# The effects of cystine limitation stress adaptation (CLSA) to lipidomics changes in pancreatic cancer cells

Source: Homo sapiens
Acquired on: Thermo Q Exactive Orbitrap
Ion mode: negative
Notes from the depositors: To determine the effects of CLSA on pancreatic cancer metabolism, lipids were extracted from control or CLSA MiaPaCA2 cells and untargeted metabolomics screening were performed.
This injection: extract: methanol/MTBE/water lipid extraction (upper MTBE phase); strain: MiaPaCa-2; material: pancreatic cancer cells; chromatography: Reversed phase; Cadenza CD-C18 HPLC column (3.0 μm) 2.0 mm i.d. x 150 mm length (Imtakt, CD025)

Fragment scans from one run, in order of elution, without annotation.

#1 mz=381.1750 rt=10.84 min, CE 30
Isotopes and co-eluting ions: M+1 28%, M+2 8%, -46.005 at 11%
**faint, <10%** 70.9720 70.9737 87.0095 92.9395 97.0416 117.9295 117.9375 202.8185 241.7419 293.0572 337.1836 351.1646 369.1747 370.1747
**moderate, 10-40%** 61.9882 115.9218
**intense, >40%** 99.9269 116.9296 381.1742

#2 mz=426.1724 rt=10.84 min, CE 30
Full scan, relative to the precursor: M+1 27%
**faint, <10%** 74.0868 81.9697 104.0332 146.9059 180.7994 255.0680 379.8997 392.6922
**moderate, 10-40%** 116.9296 272.1403 338.2018 381.1750
**intense, >40%** 61.9882 99.9269 115.9217

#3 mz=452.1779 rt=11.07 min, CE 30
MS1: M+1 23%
**faint, <10%** 83.9249 91.8618 240.2488 337.2702
**moderate, 10-40%** 112.9866
**intense, >40%** 61.9882

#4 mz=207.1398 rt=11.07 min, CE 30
**faint, <10%** 61.9882 84.0321 92.9964 103.9213 118.9431 118.9941 123.9476 139.0023 142.9934 143.0135 160.9491 163.0050 164.9825 166.9935 178.2209 186.9998
**moderate, 10-40%** 162.9839
**intense, >40%** 207.1397

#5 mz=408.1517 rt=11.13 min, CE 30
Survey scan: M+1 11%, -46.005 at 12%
**faint, <10%** 87.0093 94.0026 193.0111 245.1312 271.8778 286.2552 331.9760
**moderate, 10-40%** 69.0748
**intense, >40%** 61.9883

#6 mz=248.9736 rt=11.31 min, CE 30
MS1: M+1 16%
**faint, <10%** 103.9213 180.9227
**moderate, 10-40%** 112.9867
**intense, >40%** 248.9735

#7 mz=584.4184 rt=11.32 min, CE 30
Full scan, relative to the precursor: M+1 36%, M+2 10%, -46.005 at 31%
**faint, <10%** 107.0042 132.0919
**moderate, 10-40%** 440.3355
**intense, >40%** 61.9882 69.0385 99.0099

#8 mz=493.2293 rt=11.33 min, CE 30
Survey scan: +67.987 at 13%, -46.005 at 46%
**faint, <10%** 237.9399 263.1118 454.3174
**moderate, 10-40%** 69.0362 87.0094 99.0463 112.9866 145.0516 366.1829
**intense, >40%** 61.9882 69.0340

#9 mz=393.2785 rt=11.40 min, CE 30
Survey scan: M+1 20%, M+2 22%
**moderate, 10-40%** 56.0645 60.0533 87.0094 99.0462 112.9863 123.9653 141.9023 155.8237 228.2172 314.3115
**intense, >40%** 61.9883

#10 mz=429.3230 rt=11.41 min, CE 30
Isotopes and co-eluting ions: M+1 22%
**moderate, 10-40%** 59.0744 68.9958 70.9718 70.9734 87.0094 145.1391 162.1756 172.9603 200.1431 214.1348 368.3926 378.7122
**intense, >40%** 112.9868

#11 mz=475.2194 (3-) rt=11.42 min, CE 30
**intense, >40%** 104.3101 110.7258 112.9868 125.5216 145.0513 155.6212 161.6049 200.1959 209.4826 222.0072 231.4986 299.1172 306.3161 317.2605 327.3279 328.1735 338.9450 346.1286 420.1280 547.4902 1096.8058 1274.7909

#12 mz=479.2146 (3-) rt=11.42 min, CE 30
**intense, >40%** 109.4759 140.3825 164.5029 176.9395 182.9395 189.1555 190.7421 195.2225 225.3663 243.8547 253.1678 315.0072 407.8661 421.4746 487.9954 504.5670 806.7839 966.7465 1410.7841

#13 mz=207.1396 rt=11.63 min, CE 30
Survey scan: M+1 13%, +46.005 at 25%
**faint, <10%** 61.9882 62.8844 65.9217 69.0710 69.0732 75.0033 92.9968 99.0063 103.9213 109.8844 139.0022 142.9935 146.9883 158.9886 160.1053 160.9484 163.0046 163.9869 166.9932 181.0102 186.9997
**moderate, 10-40%** 118.9940 162.9839
**intense, >40%** 207.1396

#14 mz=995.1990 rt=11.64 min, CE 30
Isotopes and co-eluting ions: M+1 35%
**intense, >40%** 79.8785 111.9230 182.1914 221.1797 251.9042 329.9106 372.6885 405.8585 440.0884 459.0190 491.3360 525.9753 566.6686 588.3757

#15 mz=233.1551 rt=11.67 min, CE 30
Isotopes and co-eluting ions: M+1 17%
**faint, <10%** 83.0508 96.9706 112.9868 116.9219 164.9580
**intense, >40%** 233.1550

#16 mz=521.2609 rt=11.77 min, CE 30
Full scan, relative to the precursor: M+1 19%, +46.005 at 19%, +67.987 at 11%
**moderate, 10-40%** 50.9427
**intense, >40%** 50.9577 61.9881 64.0698 87.0095 97.0670 99.0462 112.9868 146.9626 216.1085 228.2386 249.7187 360.8694 401.7318 457.4897 473.9015 481.3832

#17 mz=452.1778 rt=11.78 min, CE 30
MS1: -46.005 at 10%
**faint, <10%** 53.9649 97.1033 156.0965 176.0186 187.1416 314.2950 415.8420
**moderate, 10-40%** 112.9867
**intense, >40%** 61.9882

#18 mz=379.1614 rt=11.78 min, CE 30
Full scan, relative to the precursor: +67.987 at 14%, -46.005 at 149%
**faint, <10%** 52.9748 73.0409 87.0094 97.0670 99.0463 111.0415 112.9866 113.0620 137.8450 158.9794 197.9870 311.2235 341.2992
**moderate, 10-40%** 57.0344 61.9883
**intense, >40%** 68.9493 174.9569

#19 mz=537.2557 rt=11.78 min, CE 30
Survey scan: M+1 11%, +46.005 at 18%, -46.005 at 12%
**faint, <10%** 61.9883 65.9998 86.9428 97.0670 98.0863 134.8580 227.8285 242.7480 249.7291 522.8820
**moderate, 10-40%** 112.9866
**intense, >40%** 68.9463

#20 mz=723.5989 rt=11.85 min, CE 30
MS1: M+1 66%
**faint, <10%** 69.0141 69.0161 284.2677
**intense, >40%** 283.2645

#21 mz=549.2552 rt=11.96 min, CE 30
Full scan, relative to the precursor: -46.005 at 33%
**faint, <10%** 145.8844 202.1458
**moderate, 10-40%** 61.9881 165.0739 189.8033 314.9438
**intense, >40%** 68.9248

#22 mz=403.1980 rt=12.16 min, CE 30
**faint, <10%** 52.9633 119.9437 137.9478 280.3477
**moderate, 10-40%** 61.9883 68.9957 113.0619 116.9020 143.0724 292.9166 306.3816
**intense, >40%** 87.0095 99.0463 112.9867 403.1976

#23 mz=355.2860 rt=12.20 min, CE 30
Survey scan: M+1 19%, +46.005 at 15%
**faint, <10%** 82.0927 87.0093 172.1643 210.9992 251.0121 278.7676 298.1378 309.3170 314.9886
**moderate, 10-40%** 61.9882 127.0774 231.0056 355.2859
**intense, >40%** 145.0880 227.2022

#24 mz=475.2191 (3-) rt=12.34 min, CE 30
**intense, >40%** 106.3814 112.9865 125.9820 169.2702 208.9380 222.2825 240.7640 296.3365 325.5546 410.3162 583.7700 831.1447 1073.7444

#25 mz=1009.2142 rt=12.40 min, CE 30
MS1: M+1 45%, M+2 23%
**intense, >40%** 227.9540 387.0371 407.4469 452.0291 561.2445 999.8203

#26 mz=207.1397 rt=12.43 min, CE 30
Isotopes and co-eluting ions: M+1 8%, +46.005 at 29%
**faint, <10%** 61.9882 68.9546 68.9567 78.9594 87.9259 92.9967 103.9213 123.9475 139.0022 142.9935 146.9892 150.1230 163.0047 163.1133 163.9873 166.9933 186.9999
**moderate, 10-40%** 118.9941
**intense, >40%** 162.9839 207.1396

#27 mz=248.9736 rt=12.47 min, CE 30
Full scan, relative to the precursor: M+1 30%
**moderate, 10-40%** 112.9868
**intense, >40%** 248.9735

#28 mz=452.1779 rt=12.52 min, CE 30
**faint, <10%** 55.0579 173.9848 268.3312 273.7438 282.1965 422.7705
**moderate, 10-40%** 112.9868
**intense, >40%** 61.9883

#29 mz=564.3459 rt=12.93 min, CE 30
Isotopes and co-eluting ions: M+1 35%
**faint, <10%** 66.0908 91.9722 170.9346 284.8499 361.8827 472.9297 494.8286 498.0082
**moderate, 10-40%** 61.9882 68.9017
**intense, >40%** 564.3455

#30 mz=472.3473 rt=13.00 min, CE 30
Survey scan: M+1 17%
**faint, <10%** 54.9224 58.9182 61.9882 69.0823 69.0843 87.0094 94.1188 112.9866 149.9433 255.2336
**intense, >40%** 472.3471

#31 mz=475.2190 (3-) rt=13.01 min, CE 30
**moderate, 10-40%** 109.4055 117.7681 194.5966 239.1071 258.0644 281.5653 318.1012 417.9481 429.1427 495.0627 520.5255 608.9620 675.8723 820.2902 863.0488 884.3718 1122.9133
**intense, >40%** 112.9867

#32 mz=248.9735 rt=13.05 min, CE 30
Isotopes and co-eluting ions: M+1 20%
**moderate, 10-40%** 112.9867
**intense, >40%** 248.9735

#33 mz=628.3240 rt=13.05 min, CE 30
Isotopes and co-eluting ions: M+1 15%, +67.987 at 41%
**faint, <10%** 51.9260 112.8424 170.0223 311.1009
**moderate, 10-40%** 61.9882 350.0351
**intense, >40%** 69.0690 69.0711 492.3468

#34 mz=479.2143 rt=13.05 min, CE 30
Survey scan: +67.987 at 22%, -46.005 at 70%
**moderate, 10-40%** 91.8764 92.9322 96.0099 97.0670 112.9867 227.9610 289.7043 296.1063 438.5169 456.9428
**intense, >40%** 61.9882

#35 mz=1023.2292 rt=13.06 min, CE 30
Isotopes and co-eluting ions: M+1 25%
**intense, >40%** 106.8863 187.7843 227.9935 244.9185 341.2487 406.7524 456.8555 492.3477 500.4745 553.8940 613.8240 774.6528 823.1827 907.9531

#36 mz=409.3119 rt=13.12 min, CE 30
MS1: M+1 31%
**faint, <10%** 61.9882 87.0093 269.0327 304.9830
**intense, >40%** 409.3117

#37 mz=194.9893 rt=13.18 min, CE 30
**faint, <10%** 92.9299 131.9969 151.0774 194.9897
**intense, >40%** 130.9936

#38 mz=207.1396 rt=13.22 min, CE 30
**faint, <10%** 61.9883 77.9586 92.9966 103.9214 107.9863 118.9940 125.0615 139.0022 139.0171 142.9933 143.0133 163.0050 163.0773 166.9935 186.9998
**intense, >40%** 162.9839 207.1396

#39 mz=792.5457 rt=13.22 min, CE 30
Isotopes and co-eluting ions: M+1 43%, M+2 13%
**faint, <10%** 86.9552 139.0374 202.1362 215.0236 253.7713 269.2098 318.3615 349.2815 381.8657 519.2543 576.5698 597.8406 631.9247 636.3389 650.3137 774.8229 774.8939
**moderate, 10-40%** 255.2332 271.2277
**intense, >40%** 253.2176

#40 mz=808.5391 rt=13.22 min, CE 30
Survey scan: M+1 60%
**faint, <10%** 61.9882 78.9594 96.0443 117.1330 147.0140 152.9966 182.8096 227.7683 393.9243 492.4924 513.9629 517.6702 611.8181
**intense, >40%** 255.2334 267.1964
